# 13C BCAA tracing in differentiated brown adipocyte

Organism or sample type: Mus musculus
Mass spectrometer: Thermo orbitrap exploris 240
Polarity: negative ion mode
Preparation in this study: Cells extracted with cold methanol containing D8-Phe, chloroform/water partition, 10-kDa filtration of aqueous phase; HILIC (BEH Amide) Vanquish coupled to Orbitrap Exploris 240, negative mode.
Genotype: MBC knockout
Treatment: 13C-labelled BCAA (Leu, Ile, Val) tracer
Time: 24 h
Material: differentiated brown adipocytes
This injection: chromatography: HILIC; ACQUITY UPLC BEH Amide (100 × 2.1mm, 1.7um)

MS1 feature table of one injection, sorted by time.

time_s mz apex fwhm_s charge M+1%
435 310.016 2.5e5 4 1 19
435 442.069 2.3e5 3 1 25
435 443.053 2.1e5 3 1 26
435 232.940 2.0e5 7 - -
435 313.969 1.7e5 6 - -
435 465.035 1.2e5 3 - -
435 464.051 1.1e5 3 - -
435 237.991 1.0e5 8 1 28
435 303.024 8.3e4 4 - -
435 312.002 7.7e4 8 - -
435 327.002 7.5e4 6 - -
436 309.032 3.8e5 5 1 16
436 214.033 3.1e5 10 - -
436 331.014 2.2e5 6 - -
436 619.070 8.8e4 3 - -
436 325.006 7.3e4 5 - -
436 236.015 5.8e5 12 1 13
436 217.008 3.2e5 9 1 8
436 154.012 2.4e5 10 - -
436 251.989 1.1e5 11 - -
436 174.992 7.7e4 27 - -
437 133.018 3.9e5 11 - -
437 217.992 2.7e5 13 - -
437 318.018 2.0e5 12 1 17
437 203.031 6.9e4 3 - -
438 400.021 8.4e4 11 - -
438 247.971 6.8e4 12 - -
439 273.038 7.8e5 3 1 7
439 412.068 5.5e5 4 - -
439 412.570 1.3e5 2 - -
439 355.041 8.4e4 3 - -
440 486.043 1.2e5 4 - -
440 825.145 1.1e5 3 1 25
441 115.004 8.6e5 9 - -
441 299.006 9.6e4 22 - -
441 328.985 6.9e4 19 - -
442 194.906 6.3e5 6 - -
442 172.958 5.6e5 6 - -
442 88.988 2.7e5 2 - -
442 223.020 2.1e5 22 - -
442 272.054 2.0e5 4 - -
442 386.033 1.7e5 3 - -
442 181.009 9.4e4 21 - -
442 408.015 7.5e4 3 - -
443 155.002 8.2e5 11 - -
443 198.017 1.8e5 3 - -
443 263.013 9.5e4 20 - -
443 381.009 7.0e4 12 - -
443 204.971 6.8e4 19 - -
444 88.988 3.8e5 3 - -
444 542.081 2.3e5 4 1 18
444 246.981 1.4e5 20 - -
444 258.047 1.1e5 12 - -
444 564.063 7.1e4 3 - -
445 146.966 2.3e5 17 - -
445 305.023 1.2e5 20 - -
445 283.029 8.7e4 22 - -
445 237.062 7.0e4 10 - -
446 534.097 1.8e5 3 1 27
446 194.906 6.9e5 4 - -
446 88.040 3.4e5 9 - -
446 258.039 1.7e5 4 - -
447 119.035 3.9e5 15 - -
447 175.036 3.7e5 3 - -
447 308.056 2.0e5 3 - -
447 240.871 2.0e5 12 - -
447 234.872 1.1e5 12 - -
447 272.089 8.8e4 5 - -
448 343.069 6.2e5 4 1 17
448 237.871 1.5e5 12 - -
448 238.870 1.5e5 12 - -
448 425.072 1.5e5 4 - -
448 242.873 7.7e4 12 - -
449 155.002 8.0e5 8 - -
449 374.066 1.9e5 3 - -
449 365.051 1.0e5 4 - -
449 239.872 8.3e4 12 - -
449 236.871 7.4e4 12 - -
450 353.077 5.4e5 3 1 16
450 304.115 1.6e5 4 - -
450 403.555 1.4e5 4 - -
450 375.059 1.1e5 3 - -
451 110.985 8.7e5 4 - -
451 78.959 3.2e5 10 - -
451 192.988 2.3e5 7 - -
451 195.906 1.5e5 17 1 15
451 188.963 9.7e4 8 - -
452 194.906 9.7e5 8 - -
452 482.145 2.9e5 3 1 21
452 179.056 2.7e5 47 - -
452 116.929 2.3e5 17 - -
452 272.883 2.3e5 17 - -
452 179.038 1.4e5 14 - -
452 274.992 1.2e5 7 - -
452 296.973 1.0e5 7 - -
452 504.127 8.5e4 3 1 20
453 235.954 7.8e5 17 - -
453 313.931 3.0e5 16 1 17
453 440.132 2.7e5 3 - -
453 278.001 2.1e5 15 - -
453 236.953 1.4e5 17 1 14
453 208.935 1.3e5 15 - -
453 219.563 1.0e5 3 - -
454 154.062 2.0e5 22 1 9
454 225.099 1.6e5 3 - -
454 154.947 1.1e5 17 - -
454 196.994 9.3e4 17 - -
454 173.957 6.9e4 17 - -
455 232.979 1.1e5 17 - -
455 188.020 7.0e4 3 - -
456 88.988 5.7e5 11 - -
456 111.009 7.5e5 5 - -
456 85.029 7.3e5 4 - -
456 130.023 6.2e5 5 1 4
456 191.020 3.5e5 3 - -
456 537.097 3.1e5 3 - -
456 216.909 2.3e5 2 - -
456 200.945 2.2e5 3 - -
456 235.992 1.6e5 2 - -
456 112.012 1.5e5 5 - -
456 86.033 1.3e5 5 - -
456 282.948 1.3e5 5 - -
456 356.881 1.2e5 2 - -
456 353.882 9.0e4 2 - -
456 428.059 8.7e4 4 - -
456 350.883 8.6e4 2 - -
456 354.880 7.8e4 5 - -
457 346.055 6.1e5 7 1 11
457 563.124 5.6e5 3 1 34
457 88.040 3.1e5 31 - -
457 444.023 3.0e5 5 - -
457 189.031 2.7e5 2 - -
457 238.891 2.4e5 3 - -
457 661.092 1.9e5 2 - -
457 131.026 1.5e5 4 - -
457 178.963 1.3e5 7 - -
457 635.064 1.2e5 4 - -
457 218.944 1.0e5 2 - -
457 281.058 9.8e4 4 - -
457 202.072 9.5e4 5 - -
457 260.873 8.3e4 5 - -
457 358.840 7.9e4 4 - -
458 336.859 5.3e5 4 - -
458 196.885 3.5e5 3 - -
458 73.029 3.2e5 41 - -
458 127.031 3.0e5 3 - -
458 429.058 8.5e4 3 - -
458 190.949 7.4e4 211 - -
459 195.927 1.0e6 3 - -
459 704.042 8.9e5 3 1 28
459 314.877 8.8e5 4 - -
459 176.917 8.8e5 3 - -
459 254.894 5.6e5 3 - -
459 119.035 5.0e5 7 - -
459 302.534 4.4e5 3 - -
459 97.959 2.4e5 3 - -
459 98.964 2.4e5 4 - -
459 121.089 2.3e5 27 - -
459 823.992 1.9e5 3 - -
459 218.905 1.8e5 4 - -
459 162.982 1.5e5 147 - -
459 232.883 1.4e5 4 - -
459 203.074 1.1e5 4 - -
459 303.035 7.9e4 4 - -
459 230.982 7.7e4 3 - -
460 252.915 9.5e5 5 - -
460 101.052 4.1e5 5 1 11
460 726.024 2.4e5 4 1 32
460 175.937 1.7e5 4 - -
460 234.932 9.2e4 3 - -
460 203.086 6.9e4 6 - -
461 251.959 4.8e5 3 - -
461 270.926 4.2e5 3 - -
461 252.943 3.2e5 3 - -
461 628.056 2.7e5 3 1 32
461 143.035 2.5e5 5 - -
461 312.856 1.6e5 9 - -
461 290.956 1.2e5 2 - -
461 348.902 1.2e5 5 - -
461 496.074 1.1e5 5 - -
461 309.856 1.0e5 9 - -
461 254.911 8.2e4 4 - -
461 125.024 7.4e4 6 - -
461 343.020 5.9e5 3 - -
461 270.932 3.8e5 4 - -
461 341.004 3.5e5 3 - -
461 261.002 3.2e5 3 - -
461 305.028 2.7e5 4 - -
461 352.045 2.6e5 3 - -
461 760.069 2.2e5 4 1 35
461 153.991 1.6e5 6 - -
461 253.010 1.5e5 8 - -
461 402.987 1.5e5 2 - -
461 782.051 1.3e5 3 - -
461 154.975 1.2e5 6 - -
461 310.855 1.1e5 9 - -
461 306.857 8.9e4 10 - -
461 303.012 7.5e4 3 - -
461 308.978 7.3e4 4 - -
462 540.054 7.4e5 4 1 18
